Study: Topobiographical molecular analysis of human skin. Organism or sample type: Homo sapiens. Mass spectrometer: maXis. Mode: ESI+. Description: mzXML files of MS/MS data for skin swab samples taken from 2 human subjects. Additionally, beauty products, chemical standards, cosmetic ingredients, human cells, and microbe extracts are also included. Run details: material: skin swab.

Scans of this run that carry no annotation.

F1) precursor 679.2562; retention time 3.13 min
{"peakList": [[275.100, 7], [309.081, 5], [335.185, 5], [337.104, 54], [338.107, 11], [341.190, 5], [365.135, 100], [365.200, 5], [366.139, 16], [367.133, 8]]}

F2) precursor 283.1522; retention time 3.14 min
{"peakList": [[153.071, 4], [225.050, 5], [226.045, 3], [251.124, 4], [253.085, 19], [254.085, 10], [255.095, 3], [281.104, 4], [281.176, 8], [283.150, 100]]}

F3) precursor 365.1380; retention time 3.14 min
{"peakList": [[131.030, 3], [149.056, 3], [187.101, 2], [248.136, 5], [259.085, 2], [267.100, 2], [291.186, 2], [363.171, 3], [363.216, 4], [365.135, 100]]}

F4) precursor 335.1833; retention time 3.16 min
{"peakList": [[149.058, 41], [150.061, 22], [165.090, 12], [183.098, 22], [203.136, 14], [235.178, 14], [280.088, 13], [281.171, 17], [333.133, 19], [335.181, 100]]}

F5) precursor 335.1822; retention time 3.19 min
{"peakList": [[117.031, 45], [137.137, 37], [149.059, 69], [150.059, 46], [185.124, 40], [237.053, 35], [246.082, 43], [257.007, 38], [333.214, 60], [335.179, 100]]}

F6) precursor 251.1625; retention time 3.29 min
{"peakList": [[109.062, 4], [117.054, 3], [118.992, 4], [126.060, 4], [147.075, 6], [212.093, 4], [226.069, 4], [235.095, 4], [249.143, 5], [251.161, 100]]}

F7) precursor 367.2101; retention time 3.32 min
{"peakList": [[211.061, 4], [231.053, 3], [243.098, 5], [251.125, 8], [253.140, 3], [266.042, 3], [309.160, 7], [365.134, 100], [365.189, 6], [367.208, 23]]}

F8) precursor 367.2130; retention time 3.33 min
{"peakList": [[201.044, 2], [221.155, 2], [241.099, 2], [243.099, 3], [251.125, 8], [291.156, 3], [293.130, 3], [365.134, 100], [365.187, 14], [367.208, 20]]}

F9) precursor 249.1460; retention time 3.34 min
{"peakList": [[175.051, 8], [178.070, 7], [188.071, 9], [199.072, 14], [203.068, 7], [205.135, 8], [207.062, 7], [218.061, 8], [241.086, 7], [249.145, 100]]}

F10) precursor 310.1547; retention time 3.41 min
{"peakList": [[101.059, 17], [111.044, 29], [129.054, 14], [201.110, 96], [202.112, 8], [273.168, 100], [274.172, 17], [291.179, 83], [292.185, 21], [310.152, 37]]}

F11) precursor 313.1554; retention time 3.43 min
{"peakList": [[105.033, 22], [149.058, 100], [150.061, 6], [155.105, 6], [177.091, 8], [203.020, 6], [253.081, 7], [254.085, 8], [277.175, 6], [311.152, 7]]}

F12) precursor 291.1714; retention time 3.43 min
{"peakList": [[111.041, 45], [129.053, 17], [169.085, 8], [183.100, 15], [201.111, 100], [206.093, 9], [223.100, 13], [239.081, 10], [273.166, 34], [274.162, 11]]}

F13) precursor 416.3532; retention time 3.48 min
{"peakList": [[93.066, 8], [98.095, 11], [167.071, 7], [257.116, 11], [317.109, 8], [325.200, 8], [326.140, 8], [397.244, 8], [401.216, 18], [416.349, 100]]}

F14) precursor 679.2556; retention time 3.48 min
{"peakList": [[137.057, 13], [181.045, 18], [211.061, 7], [335.186, 7], [337.103, 54], [338.105, 9], [351.223, 6], [365.135, 100], [366.138, 12], [368.148, 7]]}

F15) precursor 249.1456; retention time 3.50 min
{"peakList": [[133.095, 14], [166.055, 9], [195.057, 8], [198.090, 10], [203.056, 11], [206.105, 9], [209.144, 9], [213.145, 8], [223.104, 10], [249.144, 100]]}

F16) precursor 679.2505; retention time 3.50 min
{"peakList": [[131.084, 13], [149.100, 9], [177.127, 7], [335.186, 14], [337.102, 79], [339.108, 12], [365.136, 100], [366.138, 56], [506.162, 10], [650.389, 7]]}

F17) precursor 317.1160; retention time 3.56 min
{"peakList": [[105.032, 30], [106.034, 9], [149.059, 100], [150.060, 22], [177.090, 32], [178.096, 11], [219.105, 9], [283.191, 9], [309.042, 9], [317.112, 28]]}

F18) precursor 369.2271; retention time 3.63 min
{"peakList": [[181.115, 6], [187.172, 8], [193.129, 7], [267.155, 9], [269.112, 7], [295.084, 6], [321.136, 10], [367.136, 20], [367.207, 11], [369.223, 100]]}

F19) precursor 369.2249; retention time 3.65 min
{"peakList": [[141.069, 7], [141.092, 12], [165.089, 9], [213.113, 11], [225.107, 10], [267.165, 8], [367.141, 14], [367.183, 13], [367.208, 19], [369.221, 100]]}

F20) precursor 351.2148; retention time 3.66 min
{"peakList": [[151.117, 6], [165.167, 5], [185.083, 5], [221.155, 5], [245.150, 6], [259.240, 7], [275.087, 6], [349.156, 8], [349.198, 22], [351.213, 100]]}

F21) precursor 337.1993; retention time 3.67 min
{"peakList": [[105.029, 8], [161.134, 9], [181.086, 10], [191.068, 8], [260.092, 9], [295.169, 8], [335.179, 25], [335.210, 14], [335.221, 16], [337.196, 100]]}

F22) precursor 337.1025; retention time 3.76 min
{"peakList": [[123.117, 3], [147.080, 3], [187.137, 3], [191.104, 3], [246.101, 3], [266.116, 3], [295.084, 3], [331.870, 3], [335.182, 32], [337.103, 100]]}

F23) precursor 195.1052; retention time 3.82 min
{"peakList": [[105.032, 100], [106.035, 13], [123.043, 26], [124.046, 2], [135.117, 2], [150.065, 2], [175.146, 3], [177.091, 6], [178.102, 2], [193.158, 3]]}

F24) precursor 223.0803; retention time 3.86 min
{"peakList": [[178.999, 32], [196.054, 17], [197.008, 22], [205.155, 12], [214.074, 14], [215.026, 13], [221.051, 13], [221.118, 15], [221.157, 19], [223.080, 100]]}

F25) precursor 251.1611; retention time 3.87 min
{"peakList": [[91.051, 6], [105.033, 17], [150.129, 7], [207.116, 7], [216.072, 7], [231.118, 8], [233.149, 19], [243.110, 7], [249.145, 18], [251.159, 100]]}

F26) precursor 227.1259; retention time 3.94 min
{"peakList": [[109.100, 5], [110.105, 4], [135.079, 4], [149.058, 14], [158.110, 4], [173.133, 4], [209.150, 8], [216.224, 4], [225.165, 5], [227.124, 100]]}

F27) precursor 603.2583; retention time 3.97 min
{"peakList": [[177.055, 3], [179.001, 3], [253.077, 3], [261.107, 22], [262.112, 4], [363.175, 3], [365.134, 100], [366.137, 17], [367.138, 4], [367.177, 5]]}

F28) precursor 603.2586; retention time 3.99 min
{"peakList": [[181.086, 3], [261.108, 21], [262.113, 3], [365.135, 100], [366.049, 3], [366.138, 30], [367.140, 6], [369.191, 3], [433.177, 4], [462.182, 3]]}

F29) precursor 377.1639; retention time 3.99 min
{"peakList": [[105.031, 10], [160.989, 4], [163.071, 4], [179.000, 6], [197.009, 4], [258.099, 100], [259.100, 4], [261.121, 4], [295.082, 11], [313.094, 7]]}

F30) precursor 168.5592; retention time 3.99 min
{"peakList": [[99.044, 29], [101.023, 32], [105.033, 51], [107.084, 63], [111.043, 100], [112.987, 29], [125.093, 61], [133.017, 26], [157.051, 37], [166.056, 41]]}

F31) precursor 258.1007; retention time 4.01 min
{"peakList": [[105.033, 45], [106.035, 5], [135.082, 5], [163.074, 100], [164.079, 15], [178.999, 5], [217.076, 9], [239.127, 37], [240.131, 8], [258.102, 12]]}

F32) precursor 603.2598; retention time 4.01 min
{"peakList": [[131.084, 6], [197.008, 4], [244.127, 4], [261.108, 22], [262.108, 7], [365.134, 100], [366.138, 22], [367.139, 8], [407.175, 4], [601.244, 4]]}

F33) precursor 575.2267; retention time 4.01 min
{"peakList": [[261.110, 34], [262.109, 9], [309.203, 7], [335.184, 6], [337.103, 100], [337.197, 6], [338.111, 20], [339.106, 6], [365.137, 19], [366.139, 6]]}

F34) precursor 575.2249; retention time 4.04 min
{"peakList": [[179.000, 6], [261.108, 54], [262.117, 6], [335.180, 5], [337.103, 100], [338.105, 24], [339.107, 5], [340.069, 8], [358.077, 14], [460.169, 6]]}

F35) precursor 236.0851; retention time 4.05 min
{"peakList": [[105.033, 26], [117.090, 10], [123.044, 5], [163.075, 100], [184.071, 1], [197.009, 2], [236.085, 2]]}

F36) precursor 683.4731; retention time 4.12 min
{"peakList": [[117.072, 12], [181.102, 7], [337.095, 6], [338.101, 6], [353.181, 7], [353.229, 100], [354.229, 25], [365.139, 14], [366.135, 15], [387.202, 7]]}

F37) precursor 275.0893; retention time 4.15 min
{"peakList": [[101.060, 6], [105.032, 10], [115.054, 5], [131.123, 5], [149.132, 8], [150.058, 6], [202.107, 7], [217.088, 10], [221.164, 6], [275.087, 100]]}

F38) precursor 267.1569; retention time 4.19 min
{"peakList": [[98.976, 10], [149.093, 16], [191.107, 11], [207.136, 10], [221.110, 10], [221.151, 10], [257.135, 10], [265.134, 10], [265.173, 18], [267.154, 100]]}

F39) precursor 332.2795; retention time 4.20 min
{"peakList": [[105.032, 50], [115.076, 10], [122.104, 7], [149.058, 100], [150.062, 28], [217.152, 7], [245.094, 8], [273.158, 7], [299.066, 9], [314.269, 14]]}

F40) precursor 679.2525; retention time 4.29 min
{"peakList": [[337.104, 71], [338.108, 13], [365.134, 100], [365.199, 8], [366.135, 24], [367.135, 19], [461.284, 8], [471.188, 18], [623.337, 8], [677.341, 9]]}

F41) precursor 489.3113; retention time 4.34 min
{"peakList": [[219.088, 12], [227.127, 16], [237.098, 10], [245.135, 10], [283.153, 13], [327.182, 13], [345.194, 34], [363.202, 100], [364.202, 20], [367.176, 14]]}

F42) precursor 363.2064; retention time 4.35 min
{"peakList": [[105.033, 39], [163.073, 100], [163.106, 18], [164.077, 55], [165.075, 21], [243.104, 23], [345.191, 24], [347.215, 20], [361.194, 24], [363.204, 42]]}

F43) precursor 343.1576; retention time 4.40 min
{"peakList": [[105.033, 31], [163.074, 100], [164.078, 12], [188.065, 5], [211.131, 9], [221.119, 6], [291.195, 9], [293.210, 7], [307.185, 7], [327.087, 6]]}

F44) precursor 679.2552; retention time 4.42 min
{"peakList": [[119.086, 8], [337.101, 48], [338.105, 16], [351.210, 12], [353.226, 10], [354.232, 8], [365.133, 100], [365.194, 8], [366.141, 28], [367.141, 12]]}

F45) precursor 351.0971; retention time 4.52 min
{"peakList": [[105.031, 27], [116.080, 15], [127.077, 18], [177.091, 24], [239.087, 15], [278.132, 15], [298.155, 16], [333.197, 18], [349.192, 55], [351.095, 100]]}

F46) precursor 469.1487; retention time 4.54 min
{"peakList": [[137.097, 2], [193.118, 2], [233.077, 5], [261.109, 3], [353.247, 2], [423.205, 2], [427.695, 2], [449.326, 3], [467.262, 6], [469.146, 100]]}

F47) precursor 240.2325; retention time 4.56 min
{"peakList": [[105.033, 18], [113.069, 3], [137.130, 3], [138.042, 4], [163.075, 34], [164.079, 4], [177.161, 4], [199.077, 3], [210.005, 3], [240.231, 100]]}

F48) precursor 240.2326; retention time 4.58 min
{"peakList": [[105.032, 36], [106.037, 10], [123.043, 7], [135.112, 8], [137.097, 7], [148.986, 7], [163.075, 100], [207.059, 9], [223.094, 8], [240.229, 60]]}

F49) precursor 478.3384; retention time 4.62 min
{"peakList": [[121.102, 10], [163.078, 10], [206.133, 13], [257.138, 10], [265.115, 19], [295.056, 10], [301.142, 12], [316.281, 52], [317.294, 16], [478.335, 100]]}

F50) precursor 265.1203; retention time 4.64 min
{"peakList": [[111.043, 3], [141.021, 3], [147.030, 5], [167.001, 3], [185.011, 4], [203.024, 3], [221.031, 3], [229.089, 12], [257.066, 9], [265.119, 100]]}

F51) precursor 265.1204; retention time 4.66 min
{"peakList": [[101.060, 5], [129.022, 6], [169.018, 4], [185.086, 4], [208.082, 4], [221.032, 9], [229.089, 14], [257.066, 9], [263.118, 9], [265.119, 100]]}

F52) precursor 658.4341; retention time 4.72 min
{"peakList": [[250.249, 13], [269.183, 10], [280.260, 34], [298.269, 20], [316.285, 100], [317.286, 21], [335.209, 10], [337.099, 20], [343.112, 13], [365.137, 10]]}

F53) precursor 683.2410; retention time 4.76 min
{"peakList": [[177.088, 26], [185.012, 24], [203.024, 29], [257.071, 28], [337.103, 25], [345.129, 100], [365.132, 66], [366.139, 37], [379.104, 39], [683.240, 86]]}

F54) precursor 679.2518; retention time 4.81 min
{"peakList": [[95.083, 11], [191.021, 8], [288.282, 7], [335.219, 41], [336.220, 10], [337.102, 51], [338.101, 8], [365.135, 100], [366.137, 41], [676.383, 7]]}

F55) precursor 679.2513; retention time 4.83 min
{"peakList": [[243.069, 6], [247.172, 6], [335.219, 20], [337.104, 66], [351.215, 7], [365.135, 100], [366.137, 23], [487.112, 7], [500.275, 7], [561.736, 6]]}

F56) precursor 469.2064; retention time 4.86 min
{"peakList": [[165.121, 5], [177.091, 10], [206.173, 6], [233.073, 6], [239.198, 7], [261.106, 9], [409.183, 13], [410.196, 6], [435.274, 7], [469.203, 100]]}

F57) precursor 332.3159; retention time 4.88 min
{"peakList": [[105.032, 34], [106.032, 8], [149.059, 100], [150.061, 7], [265.183, 5], [270.283, 5], [279.228, 9], [312.151, 5], [330.221, 7], [332.313, 57]]}

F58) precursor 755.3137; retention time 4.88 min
{"peakList": [[93.083, 9], [157.101, 13], [163.076, 10], [198.980, 9], [254.158, 12], [293.140, 9], [337.105, 13], [365.133, 11], [753.298, 14], [755.308, 100]]}

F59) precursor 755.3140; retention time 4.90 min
{"peakList": [[119.086, 18], [157.100, 16], [195.114, 14], [209.130, 13], [210.140, 13], [253.157, 13], [339.241, 13], [434.071, 14], [455.204, 13], [755.308, 100]]}

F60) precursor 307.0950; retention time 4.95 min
{"peakList": [[105.070, 9], [177.087, 9], [201.107, 11], [226.117, 10], [238.249, 9], [277.072, 9], [292.261, 12], [297.150, 11], [305.166, 11], [307.093, 100]]}
